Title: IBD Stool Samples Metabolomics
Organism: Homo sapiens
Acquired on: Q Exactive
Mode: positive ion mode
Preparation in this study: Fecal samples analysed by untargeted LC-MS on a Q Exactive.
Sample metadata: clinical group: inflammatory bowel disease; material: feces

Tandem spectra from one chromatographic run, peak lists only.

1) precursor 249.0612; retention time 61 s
  84.9598=6
  86.0965=4
  86.9202=3
  110.0711=4
  118.9535=3
  146.0602=5
  188.0713=4
  221.8256=3
  224.9271=4
  226.9234=10
  249.0613=100

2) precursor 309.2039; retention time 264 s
  65.9888=6
  67.0545=7
  73.0522=6
  93.0701=7
  99.0442=10
  107.0856=8
  109.0660=7
  111.9496=7
  123.0807=9
  135.0806=8
  151.1213=7
  291.1965=8
  309.2041=100

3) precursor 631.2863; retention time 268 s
  60.9992=5
  91.8890=11
  96.0363=5
  162.0320=11
  218.0574=10
  224.0591=8
  240.0544=15
  317.1486=6
  319.9897=7
  329.1274=100
  330.1298=19
  341.1266=93
  342.1297=21
  343.1255=7
  345.1443=16
  346.1494=10
  347.1280=99
  348.1320=28
  359.1269=7
  365.1381=22
  366.1427=10
  506.2059=8
  631.2893=28

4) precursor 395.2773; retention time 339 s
  83.0598=6
  91.8898=13
  138.0509=5
  207.9164=6
  276.2650=7
  294.9923=7
  395.2768=100

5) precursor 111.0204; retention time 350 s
  51.9890=2
  55.0548=3
  56.9653=4
  57.9353=2
  58.0656=4
  59.0609=2
  60.0449=2
  69.0451=2
  70.0654=11
  72.9374=4
  77.9989=4
  80.0305=2
  82.0653=3
  82.9525=2
  83.0493=2
  83.0604=2
  87.0042=68
  88.0043=100
  89.0021=40
  91.8894=2
  96.0094=9
  97.0096=73
  98.0073=33
  100.0246=2
  100.0594=2
  105.0033=5
  106.0149=5
  107.0126=3
